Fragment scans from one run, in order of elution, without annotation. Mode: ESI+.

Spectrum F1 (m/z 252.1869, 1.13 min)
149.0815,2279; 150.0871,1786; 151.0919,1232; 163.0948,6040; 164.1027,6309; 165.1096,2842; 177.1110,1575; 191.1241,1036; 193.1406,10000; 194.1444,1433; 198.9339,2793; 216.9443,1700; 234.9544,5591; 252.1831,2742

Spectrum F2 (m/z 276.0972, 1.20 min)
180.9282,461; 198.9335,5044; 199.9395,472; 200.9316,554; 208.9294,604; 216.9444,2537; 234.9539,10000; 235.9524,933; 236.9531,670; 252.9659,3118; 253.9644,511; 259.1393,565

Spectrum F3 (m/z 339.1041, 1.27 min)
233.0582,1064; 251.0631,873; 253.0796,760; 256.0936,862; 261.0759,10000; 262.0797,1664; 263.0674,939; 269.0751,951; 277.0797,760; 294.9219,1527; 297.1357,4402; 312.9292,1016; 321.0950,2335; 339.1047,1545

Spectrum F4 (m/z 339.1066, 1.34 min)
245.0511,851; 248.0749,773; 261.0758,10000; 262.0854,883; 263.0647,1320; 269.0760,1598; 281.0742,1656; 293.0725,1078; 294.9226,1241; 297.1331,6470; 298.1370,1404; 311.0828,999; 321.0946,2261; 339.1023,2281

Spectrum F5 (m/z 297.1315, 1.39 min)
147.0874,214; 175.0474,348; 212.0670,191; 219.1054,626; 221.0858,471; 245.0831,201; 263.0888,299; 279.1255,1487; 297.1348,10000

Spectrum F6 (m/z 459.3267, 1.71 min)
212.1795,433; 237.1741,590; 269.1888,514; 367.2696,1934; 409.2898,6138; 410.2935,1440; 427.3007,10000; 428.3036,2524; 441.3164,671; 459.3257,1428

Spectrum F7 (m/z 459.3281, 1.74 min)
212.1809,439; 237.1741,550; 255.1866,403; 269.1899,457; 367.2711,1711; 409.2912,6226; 410.2946,1428; 427.3034,10000; 428.3053,2517; 441.3180,548; 459.3285,1245

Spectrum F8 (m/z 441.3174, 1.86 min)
212.1794,1082; 237.1774,442; 275.0616,505; 277.1076,552; 293.0711,544; 321.0663,788; 381.2852,2212; 382.2899,867; 409.2859,790; 423.3062,10000; 424.3084,3838; 425.3144,513; 427.3007,511; 441.3178,5708

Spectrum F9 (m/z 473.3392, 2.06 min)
170.1239,409; 195.1532,509; 283.2064,483; 381.2853,1276; 423.3079,4255; 424.3087,1149; 441.3181,10000; 442.3200,2249; 473.3442,1349

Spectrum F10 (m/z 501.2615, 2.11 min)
247.0960,1040; 248.1276,495; 259.0969,550; 274.1436,10000; 275.1467,2051; 389.1249,609; 480.1782,480; 481.2380,1630; 482.2120,401; 499.2511,6558; 501.2616,2015

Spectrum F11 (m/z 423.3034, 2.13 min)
252.0987,557; 272.0924,435; 281.1018,430; 367.2745,2440; 409.2907,10000; 410.2918,424

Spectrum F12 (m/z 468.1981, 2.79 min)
259.0957,10000; 260.0997,1349; 303.0851,2477; 304.0876,494; 321.0969,628; 438.1857,498; 468.1953,2159

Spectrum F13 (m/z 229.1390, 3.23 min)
168.0858,427; 185.1118,1005; 186.1133,492; 199.0918,494; 213.1076,3486; 214.1146,10000; 215.1171,1266; 229.1362,9722

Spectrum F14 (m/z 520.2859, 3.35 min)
341.1852,685; 500.2483,443; 518.2615,10000

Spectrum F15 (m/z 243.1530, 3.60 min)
185.1140,932; 187.0919,460; 213.1082,4851; 214.1149,10000; 215.1187,1282; 228.1286,662; 243.1533,6128

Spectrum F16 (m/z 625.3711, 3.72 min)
393.9706,544; 475.9888,416; 477.9893,561; 540.0074,1205; 622.0303,10000; 623.0315,2091

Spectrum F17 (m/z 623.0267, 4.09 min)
269.9415,1335; 274.9361,1429; 287.9543,1615; 331.9543,1981; 351.9621,1267; 393.9714,2886; 413.9798,2265; 415.9771,1526; 455.9916,2099; 475.9945,2985; 477.9895,4046; 540.0069,8221; 558.0150,3787; 623.0310,10000

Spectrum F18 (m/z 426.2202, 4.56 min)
227.0620,713; 228.0680,10000; 229.0704,843; 282.8499,433; 286.0721,650; 308.1259,418; 329.8852,512; 357.1571,4109; 358.1652,9951; 359.1694,2625; 385.1997,461

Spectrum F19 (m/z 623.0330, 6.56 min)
247.9298,1403; 269.9389,2005; 289.9445,1388; 331.9543,2153; 351.9580,1403; 393.9686,2581; 413.9745,2398; 455.9874,1549; 475.9869,3267; 477.9865,2665; 540.0051,6976; 541.0107,1297; 558.0132,3337; 623.0266,10000

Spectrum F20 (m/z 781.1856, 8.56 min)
778.8628,338; 779.1935,517; 779.5322,856; 781.1879,10000

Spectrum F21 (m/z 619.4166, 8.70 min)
540.0038,5439; 617.4193,7012; 619.4095,10000

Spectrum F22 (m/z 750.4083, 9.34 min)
693.3491,1110; 694.3531,412; 695.3483,465; 709.3819,10000; 710.3841,5005; 711.3818,5396; 712.3821,1620

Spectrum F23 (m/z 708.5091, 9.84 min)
383.1426,2191; 439.2024,5825; 440.2045,1421; 495.2649,10000; 496.2664,4153; 551.3253,8613; 552.3309,3091; 607.3904,8208; 608.3898,3545; 609.4021,562; 639.4927,938; 663.4543,8267; 664.4565,5225; 665.4583,970

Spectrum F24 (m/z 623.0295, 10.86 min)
287.9484,2344; 289.9472,1820; 309.9535,1669; 331.9548,2379; 351.9650,1448; 393.9734,4182; 413.9774,2335; 415.9770,1385; 455.9859,3196; 475.9924,3286; 477.9905,4252; 540.0054,10000; 558.0112,3410; 623.0354,9812

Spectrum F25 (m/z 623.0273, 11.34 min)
269.9392,1865; 287.9486,1498; 289.9432,2771; 331.9544,2721; 351.9629,1700; 393.9693,4428; 413.9765,2633; 415.9733,1750; 455.9897,2143; 475.9902,2792; 477.9893,4180; 540.0037,10000; 558.0157,2983; 623.0291,9825

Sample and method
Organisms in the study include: Streptomyces cattleya RLe1, Streptomyces mobaraensis RLe3, Streptomyces albospinus RLe7, Streptomyces lividans RLe9
Mass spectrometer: micrOTOF-Q II
Preparation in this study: Colonies excised from agar after 96 h, extracted with 1 mL ACN:MeOH or ACN:water, with or without 0.1% formic acid, sonicated. UPLC C18 Kinetex, water/ACN gradient with formic acid, micrOTOF-QII positive ESI.
Medium: solid medium
Time: 96 hours
Title: Lychnophora ericoides Endophytes Coculture 02
Tags: Lychnophora ericoides, Actinobacteria, Endophytes, Fungi, Streptomyces, Kitasatospora
MassIVE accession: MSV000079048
